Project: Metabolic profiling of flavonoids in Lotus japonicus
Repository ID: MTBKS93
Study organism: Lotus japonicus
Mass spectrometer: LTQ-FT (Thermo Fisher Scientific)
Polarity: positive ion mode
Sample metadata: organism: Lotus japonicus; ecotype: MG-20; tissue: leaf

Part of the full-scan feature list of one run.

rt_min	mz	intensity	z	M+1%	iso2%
6.28	280.1262	2.7e4	-	-	-
6.29	280.1264	2.4e4	-	-	-
6.31	295.2685	4.1e4	-	-	-
6.35	519.1808	2.1e4	1	18	-
6.36	375.1001	2.0e4	-	-	-
6.36	391.0741	1.7e4	-	-	-
6.38	250.2104	5.4e4	1	5	-
6.39	251.0772	2.6e4	-	-	-
6.39	307.0438	2.2e4	-	-	-
6.41	445.1433	4.6e4	1	14	-
6.41	322.2966	2.9e4	-	-	-
6.41	286.1144	1.8e4	-	-	-
6.43	266.2337	2.2e4	-	-	-
6.44	295.2685	6.4e4	-	-	-
6.46	287.1631	2.4e4	-	-	-
6.48	251.0772	4.7e4	1	12	-
6.48	1189.4449	1.7e4	1	49	-
6.49	269.0878	2.7e4	-	-	-
6.51	272.1350	4.4e4	-	-	-
6.51	277.0905	4.4e4	-	-	-
6.52	271.1891	5.6e4	-	-	-
6.52	431.1640	3.0e4	-	-	-
6.52	523.1894	1.6e4	-	-	-
6.54	272.1351	7.4e4	-	-	-
6.54	255.1084	7.2e4	-	-	-
6.54	531.1922	3.7e4	-	-	-
6.54	547.1662	3.0e4	-	-	-
6.54	545.1717	2.3e4	-	-	-
6.54	402.1624	2.1e4	-	-	-
6.54	509.2098	2.0e4	-	-	-
6.55	307.0439	6.6e4	1	8	8
6.57	286.1145	5.6e4	1	8	-
6.57	537.1688	3.4e4	1	19	-
6.59	271.1890	5.7e4	-	-	-
6.59	291.0699	4.9e4	-	-	-
6.59	384.1517	4.2e4	-	-	-
6.59	269.0878	3.0e4	-	-	-
6.60	322.2238	8.4e4	1	14	-
6.60	251.0772	4.9e4	-	-	-
6.60	619.2091	1.7e4	-	-	-
6.62	814.9933	5.0e4	-	-	-
6.62	519.1809	1.6e4	-	-	-
6.63	633.1887	3.1e4	-	-	-
6.63	800.3085	2.2e4	-	-	-
6.63	667.1989	1.9e4	2	46	-
6.63	628.2338	1.6e4	-	-	-
6.65	266.2337	9.0e4	-	-	-
6.65	490.1791	5.5e4	1	17	-
6.65	362.0986	4.2e4	2	26	-
6.65	350.1574	3.7e4	-	-	-
6.65	1065.3203	2.9e4	1	44	-
6.67	271.1891	7.3e4	-	-	-
6.67	1044.3905	6.0e4	1	47	14
6.67	325.1144	5.2e4	-	-	-
6.67	533.1579	5.1e4	2	44	-
6.67	388.1832	4.7e4	-	-	-
6.67	1049.3465	4.4e4	1	36	-
6.67	704.2176	4.1e4	2	46	-
6.67	685.2439	2.9e4	-	-	-
6.67	343.1251	2.5e4	-	-	-
6.67	875.2774	2.4e4	2	64	-
6.67	605.2071	1.9e4	-	-	-
6.67	427.1327	1.7e4	-	-	-
6.67	496.1393	1.7e4	-	-	-
6.68	339.1162	2.5e4	-	-	-
6.68	501.1700	2.5e4	-	-	-
6.68	475.1794	2.0e4	-	-	-
6.70	446.1889	2.6e4	-	-	-
6.70	503.2109	2.0e4	-	-	-
6.70	522.2055	2.0e4	-	-	-
6.71	302.1458	8.5e4	-	-	-
6.71	294.2614	3.0e4	-	-	-
6.71	547.2008	2.5e4	-	-	-
6.73	295.2685	9.2e4	1	8	-
6.73	287.1631	6.3e4	1	13	-
6.73	649.2199	5.7e4	1	21	-
6.73	644.2645	4.1e4	1	26	-
6.73	665.1938	3.0e4	1	23	-
6.73	627.2379	2.3e4	-	-	-
6.73	504.1548	1.7e4	-	-	-
6.74	323.0752	7.4e4	-	-	-
6.74	307.1013	5.9e4	-	-	-
6.74	569.2317	4.8e4	-	-	-
6.74	285.1192	4.8e4	-	-	-
6.77	271.1890	9.2e4	-	-	-
6.77	605.2429	2.2e4	-	-	-
6.79	250.2103	3.4e4	-	-	-
6.79	1139.6600	1.7e4	-	-	-
6.84	428.0385	7.1e4	1	11	-
6.85	593.1953	5.2e4	1	19	-
6.85	610.2156	2.6e4	1	30	78
6.87	322.2964	6.1e4	-	-	-
6.88	272.1351	2.6e4	-	-	-
6.88	818.9870	2.5e4	-	-	-
6.88	273.0495	1.9e4	-	-	-
6.90	469.3559	6.8e4	1	32	-
6.90	320.1465	5.5e4	-	-	-
6.90	335.0651	3.3e4	-	-	-
6.90	280.2493	2.9e4	1	17	-
6.90	293.0645	2.4e4	-	-	-
6.90	277.0905	2.0e4	-	-	-
6.92	323.2998	1.5e4	-	-	-
6.93	358.1181	3.3e4	-	-	-
6.95	305.1356	3.1e4	-	-	-
6.96	425.1785	1.9e4	-	-	-
6.96	571.2374	1.6e4	-	-	-
6.99	271.1890	9.0e4	1	12	-
6.99	307.1512	3.3e4	-	-	-
7.01	263.0174	2.9e4	-	-	-
7.01	263.0884	2.6e4	-	-	-
7.03	478.9887	2.7e4	-	-	-
7.04	480.9860	3.2e4	1	21	51
7.06	810.4198	8.7e4	2	90	-
7.08	295.2685	8.8e4	-	-	-
7.08	816.9897	4.5e4	1	27	-
7.08	471.0981	2.4e4	-	-	-
7.08	812.9956	1.9e4	-	-	-
7.09	263.0175	5.0e4	-	-	-
7.11	457.1186	6.4e4	-	-	-
7.11	443.1391	5.0e4	-	-	-
7.11	473.0837	2.9e4	-	-	-
7.11	346.2603	2.8e4	-	-	-
7.11	459.1044	2.0e4	-	-	-
7.11	537.0129	1.8e4	-	-	-
7.14	800.2715	4.4e4	-	-	-
7.14	372.5466	2.7e4	-	-	-
7.15	425.1785	7.0e4	-	-	-
7.15	445.1949	5.5e4	-	-	-
7.15	783.2446	4.6e4	-	-	-
7.15	321.1669	4.6e4	-	-	-
7.15	361.1178	3.9e4	-	-	-
7.15	306.1308	3.4e4	-	-	-
7.15	320.1098	2.0e4	-	-	-
7.15	337.0908	1.5e4	-	-	-
7.17	302.1359	8.2e4	-	-	-
7.17	389.1669	4.9e4	-	-	-
7.17	278.0882	4.6e4	-	-	-
7.17	316.1615	3.3e4	-	-	-
7.17	330.1409	2.7e4	-	-	-
7.17	441.1126	2.7e4	-	-	-
7.17	299.1348	2.6e4	-	-	-
7.17	628.2594	2.1e4	-	-	-
7.17	386.1273	1.8e4	-	-	-
7.17	263.0538	1.8e4	-	-	-
7.18	367.1363	8.7e4	-	-	-
7.18	332.5632	7.5e4	2	42	-
7.18	425.0878	3.8e4	-	-	-
7.18	332.1353	3.8e4	-	-	-
7.18	487.1804	3.5e4	-	-	-
7.18	566.1856	3.4e4	-	-	-
7.18	328.1252	3.0e4	-	-	-
7.18	607.2109	3.0e4	-	-	-
7.18	368.1566	2.2e4	-	-	-
7.18	378.1158	2.1e4	-	-	-
7.18	624.2393	1.8e4	-	-	-
7.20	361.0546	5.3e4	-	-	-
7.20	662.2173	4.5e4	-	-	-
7.20	512.1204	3.8e4	-	-	-
7.20	667.1725	3.2e4	-	-	-
7.20	356.1202	2.9e4	-	-	-
7.20	358.0751	2.7e4	-	-	-
7.20	300.1300	2.2e4	-	-	-
7.20	305.0879	2.0e4	-	-	-
7.20	303.1563	1.7e4	-	-	-
7.20	250.0931	1.7e4	-	-	-
7.20	407.1143	1.6e4	-	-	-
7.20	299.1349	1.6e4	-	-	-
7.21	345.0805	4.2e4	-	-	-
7.21	339.0935	3.0e4	-	-	-
7.21	286.1508	2.7e4	-	-	-
7.21	378.2866	2.5e4	-	-	-
7.23	291.1063	2.0e4	-	-	-
7.24	322.2965	2.6e4	-	-	-
7.28	264.1088	3.1e4	-	-	-
7.31	250.2104	3.5e4	-	-	-
7.32	324.2386	1.8e4	-	-	-
7.39	469.3559	6.6e4	1	28	-
7.39	610.2146	1.8e4	1	36	100
7.43	354.1773	2.3e4	-	-	-
7.45	814.9926	8.8e4	1	28	103
7.45	310.1146	1.5e4	-	-	-
7.47	818.9868	4.2e4	-	-	-
7.47	812.9953	3.5e4	-	-	-
7.48	325.2427	2.2e4	-	-	-
7.53	441.0207	2.0e4	-	-	-
7.54	266.2336	9.5e4	-	-	-
7.56	287.1631	2.3e4	-	-	-
7.58	376.0341	1.8e4	-	-	-
7.59	380.0338	1.0e5	-	-	-
7.59	480.9860	4.5e4	-	-	-
7.59	482.9835	2.4e4	-	-	-
7.59	378.0311	1.7e4	-	-	-
7.61	478.9886	3.8e4	-	-	-
7.62	295.2684	8.0e4	-	-	-
7.62	271.1890	6.8e4	-	-	-
7.67	266.2336	1.0e5	-	-	-
7.69	377.0431	5.4e4	-	-	-
7.69	381.0372	1.8e4	-	-	-
7.70	810.9207	8.7e4	-	-	-
7.70	322.2965	3.7e4	1	23	-
